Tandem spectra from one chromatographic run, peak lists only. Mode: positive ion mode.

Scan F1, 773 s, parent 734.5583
{"masses": [184.0696, 734.5548, 340.2853, 156.9590, 498.2604, 339.2805, 414.8036, 465.2261, 497.2484, 598.1795, 308.2045, 381.9901, 439.3087, 554.4987, 282.2770, 495.2256, 536.6255, 395.8236], "heights": [100, 11, 10, 9, 9, 8, 8, 8, 8, 7, 7, 7, 7, 7, 7, 7, 7, 6]}

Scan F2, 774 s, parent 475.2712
{"masses": [475.2705, 341.2983, 134.9792, 473.2561, 367.3104, 363.1642, 251.0407, 209.0141, 307.1018, 249.0634, 361.1794, 362.2001, 169.0181, 308.1039, 457.2565, 381.2950, 382.2926, 342.2973], "heights": [100, 42, 36, 23, 21, 20, 15, 13, 12, 11, 9, 8, 7, 7, 7, 6, 6, 6]}

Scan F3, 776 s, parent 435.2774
{"masses": [169.0217, 112.9970, 170.0265, 151.0125, 97.0962, 139.0122, 135.1102], "heights": [100, 97, 12, 7, 5, 5, 4]}

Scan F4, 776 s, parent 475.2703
{"masses": [475.2698, 341.2965, 251.0401, 134.9786, 363.1649, 209.0147, 307.1023, 342.2970, 443.2440, 364.2799, 152.9878, 473.2567, 343.3050, 363.2762, 252.0375, 361.1917, 215.8397, 206.0046], "heights": [100, 41, 25, 23, 17, 13, 12, 11, 9, 8, 8, 7, 6, 6, 5, 5, 5, 5]}

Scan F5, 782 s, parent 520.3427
{"masses": [363.1617, 307.0984, 419.2262, 251.0384, 364.1652, 475.2895, 481.2756, 421.2382, 307.7072, 363.2027, 365.1596, 311.9581, 334.0403, 381.2728, 395.3463, 381.1861, 381.3155, 289.0067], "heights": [100, 96, 42, 30, 26, 16, 14, 13, 13, 13, 13, 13, 13, 12, 12, 12, 11, 11]}

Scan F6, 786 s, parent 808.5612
{"masses": [184.0672, 808.5647, 146.9781, 625.5002, 749.4894, 604.5724, 604.5308, 164.9881, 481.2492, 120.9614, 207.9983, 626.5051, 185.0710, 603.5192, 483.4808, 95.0828, 137.1271, 771.0099], "heights": [100, 39, 38, 29, 18, 15, 13, 11, 11, 11, 10, 10, 10, 10, 10, 9, 9, 9]}

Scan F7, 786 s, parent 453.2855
{"masses": [341.2954, 169.0209, 112.9957, 342.3023, 340.2855, 187.0320, 137.1295, 153.1213, 94.9847, 109.1006, 239.1263, 339.2793, 184.8819, 249.2519, 257.0035, 285.3279, 168.9876, 88.9063], "heights": [100, 92, 79, 24, 14, 11, 8, 7, 7, 6, 6, 6, 6, 6, 5, 5, 5, 5]}

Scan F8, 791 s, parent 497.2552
{"masses": [497.2587, 184.0683, 156.9593, 112.9983, 124.9339, 465.2210, 169.0219, 494.5478, 341.2997, 466.2494, 441.2007, 342.3026, 97.1006, 212.9823, 121.0914, 379.2716, 158.0111, 194.1586], "heights": [100, 44, 34, 33, 31, 29, 29, 26, 23, 21, 20, 19, 19, 18, 16, 16, 16, 15]}

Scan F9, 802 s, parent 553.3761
{"masses": [313.1718, 553.3763, 314.1743, 264.2602, 497.2480, 236.2278, 300.2790, 550.6099, 551.3344, 316.1855, 196.9946, 314.2196, 282.2682, 217.0700, 264.2928, 186.9264, 315.1714, 301.2853], "heights": [100, 40, 33, 10, 10, 7, 7, 7, 6, 6, 6, 6, 5, 5, 5, 5, 5, 4]}

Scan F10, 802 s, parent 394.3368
{"masses": [394.3369, 134.0928, 323.2521, 322.2435, 135.0946, 324.2576, 134.1237, 349.2348, 185.8897], "heights": [100, 19, 5, 3, 2, 2, 1, 1, 1]}

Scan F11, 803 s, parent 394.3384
{"masses": [394.3385, 134.0931, 323.2536, 322.2447, 135.0966, 324.2586, 106.0599, 133.0822, 282.2127, 337.2643], "heights": [100, 15, 3, 2, 2, 1, 1, 1, 1, 1]}

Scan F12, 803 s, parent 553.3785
{"masses": [313.1736, 553.3772, 314.1796, 225.2324, 497.2491, 550.6156, 315.1660, 263.1923, 465.2184, 273.8594, 551.3452, 189.9534, 123.1151, 385.1980, 466.1793, 184.8836, 319.3439, 199.0934], "heights": [100, 41, 10, 9, 7, 7, 7, 7, 7, 6, 6, 6, 5, 5, 5, 5, 5, 5]}

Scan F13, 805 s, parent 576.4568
{"masses": [104.9979, 531.3983, 291.1918, 345.2030, 123.0051, 292.1982, 273.1821, 159.0088, 177.0183, 187.9894, 533.4050, 351.1989, 171.0757, 105.9984, 495.2524, 134.1075, 226.9549, 286.9782], "heights": [100, 35, 26, 24, 11, 11, 10, 9, 9, 9, 9, 8, 8, 8, 7, 7, 7, 7]}

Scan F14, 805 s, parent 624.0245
{"masses": [622.0195, 539.9982, 477.9810, 455.9783, 413.9716, 558.0072], "heights": [100, 13, 8, 5, 4, 4]}

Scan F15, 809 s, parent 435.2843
{"masses": [169.0243, 112.9984, 184.8864, 149.0208, 94.9883, 140.0363, 187.1476, 158.0120, 300.0445, 376.1737, 155.0129, 258.9116, 251.0417, 136.9950, 98.9812, 255.0113, 66.9881, 170.0273], "heights": [100, 75, 10, 8, 6, 6, 5, 5, 5, 5, 4, 4, 4, 4, 4, 4, 4, 4]}

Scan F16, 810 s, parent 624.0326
{"masses": [622.0272, 540.0037, 477.9854, 558.0139, 393.9665, 624.0312, 475.9930], "heights": [100, 16, 7, 7, 5, 5, 4]}

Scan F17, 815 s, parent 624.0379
{"masses": [622.0334, 540.0074, 477.9916, 475.9955, 558.0206, 413.9798], "heights": [100, 13, 8, 5, 5, 4]}

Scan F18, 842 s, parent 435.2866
{"masses": [169.0255, 112.9992, 184.8870, 162.9081, 131.1616, 111.1453, 134.8641, 190.0732, 245.0719, 123.0785, 190.9044, 158.9645, 224.0254, 275.8864, 233.1161, 239.1488, 107.9703, 170.0279], "heights": [100, 83, 39, 21, 17, 14, 14, 12, 12, 12, 12, 11, 11, 11, 11, 11, 10, 10]}

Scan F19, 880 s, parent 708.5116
{"masses": [551.3260, 607.3923, 495.2661, 663.4636, 552.3309, 608.3950, 664.4610, 440.2015, 496.2706, 497.2804, 663.5447, 205.1056, 439.2018, 665.4494, 642.5784, 679.1485, 455.9073, 553.3482], "heights": [100, 75, 64, 43, 42, 22, 20, 18, 17, 15, 11, 11, 11, 11, 10, 10, 9, 9]}

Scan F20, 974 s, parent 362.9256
{"masses": [158.9623, 226.9483, 90.9760, 182.8999, 159.9660, 227.9538, 124.0811, 175.1347, 342.1770, 172.0886, 361.1817, 45.9190, 247.1787, 281.0231, 306.1504, 337.1725, 293.1782, 181.8321], "heights": [100, 38, 16, 11, 10, 10, 10, 9, 9, 9, 9, 8, 8, 8, 8, 8, 8, 8]}

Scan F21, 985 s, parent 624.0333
{"masses": [622.0284, 540.0048, 477.9890, 558.0156, 455.9862], "heights": [100, 13, 7, 5, 4]}

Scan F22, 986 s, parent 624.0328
{"masses": [622.0292, 540.0051, 477.9862, 624.0321, 558.0153], "heights": [100, 12, 7, 5, 5]}

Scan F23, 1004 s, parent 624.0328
{"masses": [622.0288, 540.0054, 477.9873, 558.0146, 393.9692], "heights": [100, 13, 5, 4, 4]}

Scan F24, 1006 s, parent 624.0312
{"masses": [622.0289, 540.0046, 477.9878, 558.0138], "heights": [100, 13, 5, 5]}

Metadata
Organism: Homo sapiens
Acquired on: maXis
Method: aqueous extract, maXis
Material: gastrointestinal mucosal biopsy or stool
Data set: Human dataset
